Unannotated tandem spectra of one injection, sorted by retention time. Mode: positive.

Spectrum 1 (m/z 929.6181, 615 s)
++++ over 50%:
929.6174
++ 5 to 20%:
227.2003
+ up to 5%:
133.0867, 171.1382, 184.0729, 199.1694, 228.2036, 255.2316, 256.2353, 283.2646, 760.5865, 925.6618, 928.0992

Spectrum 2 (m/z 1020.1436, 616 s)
++++ over 50%:
1017.6689, 1020.1417
+++ 20 to 50%:
227.2008, 255.2321, 283.2631
++ 5 to 20%:
284.2672, 1017.1605, 1018.1571
+ up to 5%:
89.0610, 133.0853, 171.1358, 177.1121, 183.1745, 199.1697, 228.2038, 256.2354, 311.2929, 393.2078, 437.2336, 481.2585, 525.2862, 569.3170, 613.3407, 619.4057, 932.0847, 1008.6516, 1009.1494, 1016.6452, 1016.7459, 1017.4521

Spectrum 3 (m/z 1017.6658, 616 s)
++++ over 50%:
227.2006, 1017.6681
+++ 20 to 50%:
255.2322, 283.2629
++ 5 to 20%:
133.0863, 228.2045, 256.2364, 284.2660, 932.0903
+ up to 5%:
89.0603, 171.1387, 177.1109, 183.1743, 199.1696, 221.1384, 239.2372, 271.2278, 311.2942, 331.1742, 349.1831, 393.2088, 437.2380, 481.2612, 525.2879, 569.3139, 613.3404, 930.5771, 931.5897, 932.5930, 933.0865, 1008.6509, 1009.1554, 1009.6591, 1014.7122, 1015.6470, 1016.1501

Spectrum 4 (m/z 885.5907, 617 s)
++++ over 50%:
885.5907
++ 5 to 20%:
227.2000
+ up to 5%:
133.0852, 171.1380, 199.1688, 228.2041, 255.2317, 256.2354, 283.2625, 305.9813, 882.4911, 883.4921

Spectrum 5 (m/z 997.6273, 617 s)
++++ over 50%:
997.6268
+++ 20 to 50%:
227.2003, 255.2314, 283.2629
++ 5 to 20%:
133.0850, 284.2665, 995.1464, 995.6487
+ up to 5%:
89.0603, 177.1127, 183.1742, 199.1689, 228.2051, 256.2347, 285.2658, 287.1488, 305.1551, 311.2949, 349.1844, 375.2046, 393.2091, 419.2267, 437.2369, 481.2639, 525.2872, 569.3149, 613.3445, 909.5746, 910.0764, 910.5812, 986.6360, 987.1384, 987.6422, 993.6326, 994.1304, 994.6483

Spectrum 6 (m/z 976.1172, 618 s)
++++ over 50%:
976.1159
+++ 20 to 50%:
227.2004, 255.2316, 283.2629, 973.6434
++ 5 to 20%:
228.2045, 284.2664
+ up to 5%:
89.0606, 133.0858, 177.1110, 199.1700, 221.1393, 229.2054, 256.2339, 261.1327, 271.2274, 285.2678, 305.1576, 311.2936, 331.1729, 349.1852, 359.2782, 393.2119, 437.2380, 481.2622, 525.2861, 569.3163, 613.3346, 657.3676, 964.6233, 965.1228, 965.6311, 972.6254, 972.7189, 973.1355, 974.1304

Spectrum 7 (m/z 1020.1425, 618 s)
++++ over 50%:
1020.1422
+++ 20 to 50%:
227.2006, 283.2631
++ 5 to 20%:
255.2311, 284.2662, 1017.6679
+ up to 5%:
89.0605, 133.0860, 171.1376, 175.0967, 177.1130, 199.1694, 228.2042, 256.2365, 285.2711, 309.2772, 311.2937, 312.2971, 327.2898, 349.1803, 393.2061, 437.2370, 481.2640, 525.2867, 569.3167, 613.3421, 932.0941, 932.5914, 933.0911, 953.6035, 997.6360, 1008.6450, 1009.1521, 1009.6391, 1017.1600, 1018.1517

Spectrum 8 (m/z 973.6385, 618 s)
++++ over 50%:
227.2002, 283.2629, 973.6420
+++ 20 to 50%:
255.2318
++ 5 to 20%:
133.0859, 177.1117, 228.2039, 256.2356, 284.2661
+ up to 5%:
89.0608, 171.1381, 183.1747, 199.1687, 229.2042, 305.1625, 311.2921, 331.1719, 349.1831, 393.2127, 437.2348, 481.2603, 525.2894, 569.3127, 613.3386, 663.4302, 886.5623, 887.0579, 887.5582, 888.0615, 888.5657, 964.6246, 965.1248, 965.6324, 970.6917, 971.6249, 972.1136

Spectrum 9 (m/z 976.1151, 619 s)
++++ over 50%:
976.1152
+++ 20 to 50%:
227.2004, 283.2628, 973.6401
++ 5 to 20%:
255.2310
+ up to 5%:
89.0601, 133.0861, 171.1382, 177.1129, 183.1752, 199.1689, 228.2033, 256.2359, 284.2657, 285.2671, 305.1566, 311.2932, 349.1814, 393.2098, 437.2357, 481.2614, 525.2874, 569.3123, 613.3413, 619.3989, 675.4614, 707.4547, 888.0594, 888.5635, 964.6234, 965.1250, 965.6284, 972.6133, 972.7145, 973.1331, 974.1342

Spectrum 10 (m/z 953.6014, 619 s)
++++ over 50%:
953.6000
+++ 20 to 50%:
227.2003, 255.2316, 283.2624
++ 5 to 20%:
951.1230, 951.6183
+ up to 5%:
87.0448, 89.0608, 133.0861, 177.1106, 183.1742, 199.1688, 211.2062, 228.2043, 239.2379, 243.1227, 256.2342, 284.2657, 285.2687, 305.1567, 311.2942, 331.1762, 349.1853, 393.2080, 437.2346, 481.2610, 525.2884, 559.3815, 569.3130, 782.5612, 942.6083, 943.1146, 943.6166, 949.6186, 950.1113, 950.6211

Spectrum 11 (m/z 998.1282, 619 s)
++++ over 50%:
998.1286
+++ 20 to 50%:
227.2002, 283.2629
++ 5 to 20%:
255.2316, 284.2656, 995.6513
+ up to 5%:
89.0604, 133.0859, 171.1390, 177.1111, 199.1678, 228.2029, 256.2342, 309.2766, 311.2949, 349.1854, 393.2102, 437.2328, 481.2594, 525.2845, 526.2943, 569.3094, 613.3381, 910.0785, 910.5730, 911.0810, 931.5875, 932.0864, 975.6061, 976.1105, 986.6317, 987.1340, 994.6431, 994.6979, 995.1489, 996.1451

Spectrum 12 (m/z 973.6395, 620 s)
++++ over 50%:
227.2005, 255.2318, 283.2625
+++ 20 to 50%:
973.6398
++ 5 to 20%:
89.0603, 133.0858, 171.1387, 177.1110, 199.1679, 228.2035, 256.2342, 284.2668, 311.2935, 887.5618, 888.0626
+ up to 5%:
183.1750, 239.2359, 285.2678, 287.1476, 305.1585, 331.1750, 349.1825, 393.2092, 437.2346, 481.2654, 525.2875, 569.3140, 575.3781, 663.4300, 888.5668, 889.0743, 964.6262, 965.1223, 965.6208, 971.6210, 972.1279

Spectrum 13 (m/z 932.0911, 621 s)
++++ over 50%:
932.0900
+++ 20 to 50%:
227.2008, 283.2628, 929.6166
++ 5 to 20%:
255.2319
+ up to 5%:
89.0611, 133.0862, 171.1383, 177.1126, 184.0741, 199.1693, 211.2072, 228.2040, 256.2343, 284.2667, 287.1478, 305.1556, 311.2945, 349.1841, 393.2077, 437.2359, 481.2612, 525.2916, 569.3215, 920.5889, 921.0967, 929.1138, 930.1047

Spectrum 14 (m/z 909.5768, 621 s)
++++ over 50%:
909.5751
+++ 20 to 50%:
227.2007, 283.2636
++ 5 to 20%:
255.2318
+ up to 5%:
89.0604, 133.0866, 171.1367, 177.1119, 183.1741, 199.1694, 228.2042, 239.2370, 243.1218, 256.2361, 284.2661, 287.1472, 305.1559, 311.2940, 331.1727, 349.1826, 375.2003, 393.2106, 437.2359, 481.2614, 525.2902, 569.3159, 613.3438, 663.4288, 898.5823, 899.0805, 905.5917, 906.0894, 906.5966, 907.0968, 907.5922, 908.0707

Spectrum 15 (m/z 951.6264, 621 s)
++++ over 50%:
227.2004, 255.2316, 283.2628
+++ 20 to 50%:
284.2669
++ 5 to 20%:
89.0605, 133.0861, 177.1120, 199.1698, 228.2038, 256.2354, 311.2957, 525.2879, 569.3152, 865.5480, 866.0508, 951.6231
+ up to 5%:
87.0456, 183.1756, 239.2350, 285.2688, 287.1463, 309.2797, 349.1853, 393.2091, 419.2256, 437.2386, 481.2614, 613.3385, 631.4412, 782.5664, 866.5506, 867.0583, 942.6091, 943.1090, 943.6121, 949.6158

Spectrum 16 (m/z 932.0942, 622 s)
++++ over 50%:
932.0933
+++ 20 to 50%:
283.2639
++ 5 to 20%:
227.2014, 255.2326, 929.6170
+ up to 5%:
89.0608, 133.0863, 171.1370, 177.1134, 183.1752, 184.0745, 199.1710, 228.2049, 239.2384, 256.2366, 284.2669, 285.2705, 311.2961, 331.1769, 393.2088, 437.2372, 481.2639, 525.2911, 569.3207, 920.6016, 921.1013, 929.1138, 930.1120

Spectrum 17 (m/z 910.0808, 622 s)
++++ over 50%:
910.0805
++ 5 to 20%:
227.2014, 255.2329, 283.2646
+ up to 5%:
89.0611, 133.0874, 177.1128, 183.1747, 199.1711, 228.2054, 256.2361, 284.2678, 305.1582, 311.2933, 349.1867, 393.2134, 437.2369, 481.2634, 525.2908, 569.3154, 898.5881, 899.0896, 899.5934, 907.0970, 907.5989, 908.0914, 908.5698

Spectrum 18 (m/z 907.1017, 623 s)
++++ over 50%:
227.2014, 255.2330, 283.2641
++ 5 to 20%:
89.0612, 133.0865, 177.1123, 228.2048, 256.2362, 284.2674, 481.2646, 907.1016
+ up to 5%:
95.0870, 109.1024, 183.1767, 199.1703, 211.2077, 229.2073, 239.2374, 261.1333, 283.0202, 287.1447, 311.2947, 331.1767, 349.1841, 375.2060, 393.2119, 437.2366, 525.2903, 569.3168, 675.4678, 820.5193, 822.0270, 898.5818, 899.0926, 899.5876, 905.5976

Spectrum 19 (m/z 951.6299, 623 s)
++++ over 50%:
227.2013, 255.2334, 283.2638
+++ 20 to 50%:
284.2673, 865.5530, 866.0524
++ 5 to 20%:
89.0608, 133.0867, 177.1130, 199.1698, 228.2045, 256.2372, 311.2958, 481.2629, 525.2932, 569.3197, 613.3461, 866.5557, 867.0557, 951.6270
+ up to 5%:
183.1755, 309.2791, 312.2993, 331.1750, 349.1844, 375.2037, 393.2092, 419.2301, 437.2391, 575.3750, 587.4142, 782.5759, 887.5605, 942.6133, 943.1190, 943.6166

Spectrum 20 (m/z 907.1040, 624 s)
++++ over 50%:
227.2020, 255.2335, 283.2650
+++ 20 to 50%:
284.2688
++ 5 to 20%:
89.0614, 133.0872, 177.1144, 228.2059, 256.2368, 311.2961, 481.2663, 907.1046
+ up to 5%:
183.1763, 199.1709, 211.2082, 221.1389, 239.2372, 243.1230, 285.2710, 305.1611, 309.2818, 331.1776, 349.1874, 375.2053, 393.2110, 419.2302, 437.2409, 499.3618, 525.2914, 569.3169, 821.5231, 822.0276, 822.5346, 898.5887, 899.0923, 899.5947

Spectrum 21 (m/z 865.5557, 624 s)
++++ over 50%:
865.5552
++ 5 to 20%:
227.2019, 255.2338, 283.2656
+ up to 5%:
89.0614, 95.0876, 133.0870, 171.1392, 177.1139, 183.1766, 199.1705, 211.2066, 228.2047, 243.1240, 256.2372, 284.2680, 285.2715, 287.1508, 305.1582, 311.2988, 331.1752, 349.1872, 375.2019, 393.2120, 437.2381, 481.2675, 525.2932, 603.5389, 604.5438, 663.4336, 854.5642, 855.0610, 861.5804, 862.5762, 863.0778, 863.5468

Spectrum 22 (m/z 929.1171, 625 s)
++++ over 50%:
227.2022, 255.2339, 283.2647
+++ 20 to 50%:
284.2693, 843.5394, 844.0446
++ 5 to 20%:
89.0621, 133.0866, 177.1140, 184.0751, 199.1703, 228.2052, 256.2374, 311.2957, 437.2381, 481.2670, 525.2958, 569.3170, 760.5893, 844.5472, 921.1057, 929.1185
+ up to 5%:
87.0465, 287.1514, 305.1582, 312.3011, 331.1760, 349.1853, 375.2044, 393.2106, 499.3690, 613.3478, 845.0407, 888.0765, 920.6088, 921.6051

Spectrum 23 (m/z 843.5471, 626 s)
++++ over 50%:
843.5457
+++ 20 to 50%:
227.2033, 283.2666
++ 5 to 20%:
255.2345
+ up to 5%:
89.0612, 133.0867, 171.1402, 177.1146, 183.1758, 184.0749, 199.1715, 228.2060, 239.2382, 256.2381, 257.2399, 284.2693, 287.1502, 305.1616, 311.2983, 331.1791, 349.1885, 393.2146, 437.2419, 481.2683, 525.2966, 832.5464, 841.0685, 841.5716, 842.0462

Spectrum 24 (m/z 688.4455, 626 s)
++++ over 50%:
688.4442
+++ 20 to 50%:
227.2038, 255.2353
++ 5 to 20%:
199.1703, 256.2374, 283.2650
+ up to 5%:
95.0872, 133.0885, 171.1395, 184.0734, 200.1761, 228.2081, 284.2718, 309.2861, 325.2873, 685.4545, 685.9548, 686.4696

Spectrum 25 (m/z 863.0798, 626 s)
++++ over 50%:
227.2032, 255.2346, 283.2662
+++ 20 to 50%:
284.2695
++ 5 to 20%:
89.0623, 133.0880, 177.1136, 199.1711, 228.2061, 256.2378, 311.2979, 481.2674, 863.0844
+ up to 5%:
87.0467, 183.1761, 211.2087, 221.1410, 239.2407, 243.1228, 261.1334, 284.0016, 285.2717, 287.1510, 331.1771, 349.1865, 375.2052, 393.2115, 437.2398, 443.3044, 487.3291, 525.2927, 569.3165, 603.5433, 777.5119, 854.5681, 855.0687

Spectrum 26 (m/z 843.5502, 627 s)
++++ over 50%:
843.5488
++ 5 to 20%:
227.2044, 255.2361, 283.2675
+ up to 5%:
89.0616, 133.0885, 171.1416, 177.1154, 183.1784, 199.1701, 211.2087, 228.2073, 239.2406, 256.2389, 284.2710, 311.2997, 349.1899, 437.2423, 481.2671, 525.2974, 841.0714, 841.5724, 842.0432

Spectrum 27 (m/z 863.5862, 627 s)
++++ over 50%:
227.2038, 255.2354, 283.2673
++ 5 to 20%:
133.0881, 177.1155, 199.1717, 228.2062, 256.2387, 284.2708, 311.2987, 481.2676, 863.5743
+ up to 5%:
89.0622, 95.0879, 109.1043, 183.1795, 211.2099, 239.2412, 243.1259, 261.1359, 285.2720, 287.1537, 305.1623, 331.1804, 349.1880, 375.2067, 393.2177, 437.2415, 443.3062, 525.2966, 569.3264, 603.5439, 777.5054, 778.0125, 854.5693, 855.0706

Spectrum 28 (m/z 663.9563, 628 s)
++++ over 50%:
227.2042, 255.2354, 283.2669
+++ 20 to 50%:
199.1716
++ 5 to 20%:
200.1758, 228.2062, 256.2388, 284.2723, 309.2848, 311.2989
+ up to 5%:
95.0881, 155.0694, 310.2910, 312.3035, 557.3654

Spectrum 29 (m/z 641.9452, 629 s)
++++ over 50%:
227.2050, 255.2365
++ 5 to 20%:
199.1724, 228.2067, 256.2410, 283.2685
+ up to 5%:
85.1031, 95.0895, 109.1044, 111.0495, 155.0735, 183.1768, 211.2132, 229.2138, 284.2650, 479.2520, 573.3694, 601.4142, 639.4166, 640.4332

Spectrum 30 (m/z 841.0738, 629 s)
++++ over 50%:
227.2048, 255.2364, 283.2688
+++ 20 to 50%:
284.2722
++ 5 to 20%:
133.0879, 177.1156, 184.0768, 199.1733, 228.2093, 256.2395, 311.3005, 481.2728
+ up to 5%:
89.0628, 95.0880, 109.1034, 183.1785, 211.2107, 239.2411, 261.1362, 285.2749, 287.1536, 312.3041, 331.1839, 349.1884, 375.2111, 393.2197, 437.2467, 443.3058, 487.3318, 525.2983, 569.3219, 832.5582, 833.0642, 841.0718

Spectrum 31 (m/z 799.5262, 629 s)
++++ over 50%:
799.5248
++ 5 to 20%:
184.0764, 227.2048, 255.2368, 283.2681
+ up to 5%:
89.0620, 95.0877, 109.1029, 133.0883, 177.1145, 183.1767, 185.0808, 199.1725, 211.2087, 228.2075, 239.2424, 256.2397, 261.1331, 284.2731, 305.1624, 311.2986, 393.2195, 437.2459, 481.2715, 655.5778, 796.6255, 797.5392, 797.6342

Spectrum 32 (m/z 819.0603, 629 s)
++++ over 50%:
227.2048, 255.2365, 283.2689
+++ 20 to 50%:
184.0771, 284.2722
++ 5 to 20%:
133.0891, 199.1717, 228.2081, 256.2403, 311.3007
+ up to 5%:
89.0620, 95.0883, 109.1044, 123.1196, 155.0711, 177.1168, 183.1780, 199.1023, 211.2083, 229.2123, 239.2418, 243.1281, 261.1364, 285.2747, 287.1546, 305.1631, 331.1823, 349.1884, 375.2081, 393.2157, 437.2423, 481.2701, 525.2995, 811.0530, 819.0674

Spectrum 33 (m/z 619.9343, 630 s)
++++ over 50%:
227.2062, 255.2379, 540.0179
+++ 20 to 50%:
478.0009, 558.0305
++ 5 to 20%:
199.1733, 228.2073, 256.2415, 283.2714, 331.9623, 393.9813, 413.9877, 415.9803, 455.9984, 457.9920, 476.0044, 541.0195
+ up to 5%:
125.9953, 183.1791, 257.2431, 289.9481, 291.9462, 351.9678, 352.9483, 353.9619, 391.9845, 395.9732, 414.9737, 416.9677, 478.9959, 559.0331

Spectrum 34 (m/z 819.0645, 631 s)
++++ over 50%:
227.2063, 255.2379, 283.2703
+++ 20 to 50%:
184.0783
++ 5 to 20%:
133.0896, 177.1168, 199.1745, 228.2089, 256.2416, 284.2732, 311.3016
+ up to 5%:
89.0632, 95.0883, 123.1204, 155.0739, 183.1798, 200.1779, 239.2418, 243.1266, 261.1339, 285.2754, 287.1537, 305.1633, 309.2888, 312.3058, 393.2172, 437.2461, 455.3492, 481.2766, 499.3744, 525.3024, 810.5480, 819.0599

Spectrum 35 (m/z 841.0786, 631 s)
++++ over 50%:
227.2057, 255.2379, 283.2697
++ 5 to 20%:
89.0633, 133.0893, 177.1174, 184.0771, 199.1756, 228.2083, 256.2418, 284.2728, 311.3034, 481.2743, 525.3037, 755.5013, 756.0036
+ up to 5%:
183.1801, 239.2442, 262.0579, 287.1562, 309.2892, 312.3056, 331.1800, 349.1932, 393.2167, 399.2786, 437.2458, 463.2647, 482.2793, 507.2951, 526.3055, 569.3311, 577.5308, 756.5070, 799.5344, 841.0769

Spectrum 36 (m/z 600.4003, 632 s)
++++ over 50%:
600.4005
++ 5 to 20%:
227.2064, 255.2384
+ up to 5%:
228.2096, 256.2420

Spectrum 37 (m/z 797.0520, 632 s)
++++ over 50%:
184.0779, 227.2063, 283.2703
+++ 20 to 50%:
255.2387
++ 5 to 20%:
133.0884, 185.0815, 199.1744, 228.2090, 256.2415, 284.2736, 311.3017, 794.6258
+ up to 5%:
85.1046, 89.0636, 109.1049, 123.1202, 125.0031, 146.9865, 177.1179, 183.1805, 211.2110, 217.1099, 239.2422, 261.1378, 285.2783, 312.3031, 331.1821, 393.2211, 437.2488, 481.2728, 525.3016, 655.5798, 735.5430, 795.5469

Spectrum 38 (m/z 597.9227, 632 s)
++++ over 50%:
227.2066, 255.2385
+++ 20 to 50%:
256.2411
++ 5 to 20%:
199.1763, 228.2106, 283.2683, 595.3989
+ up to 5%:
85.1045, 95.0907, 183.1807, 211.2109, 255.1931, 284.2769, 515.3702, 559.3949, 596.4114

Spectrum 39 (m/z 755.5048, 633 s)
++++ over 50%:
184.0780
+++ 20 to 50%:
755.5027
++ 5 to 20%:
363.2992
+ up to 5%:
125.0024, 185.0811, 227.2063, 255.2383, 283.2693, 364.3034, 392.3025

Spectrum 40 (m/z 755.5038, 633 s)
++++ over 50%:
184.0781
+++ 20 to 50%:
755.5025
++ 5 to 20%:
363.2985
+ up to 5%:
86.0996, 125.0034, 185.0810, 227.2065, 255.2378, 283.2711, 364.3028, 392.3039

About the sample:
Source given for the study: food metagenome
Mass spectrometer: maXis
Preparation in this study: Standard ethanol extraction; C18 reversed-phase UHPLC; Bruker maXis Impact Q-TOF, positive polarity data-dependent MS/MS.
Method: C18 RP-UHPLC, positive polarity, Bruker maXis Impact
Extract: ethanol
Project: GFOP - Food - Plate5 meat
Keywords: Global FoodOmics, food, metabolome, meat, raw, microbiome
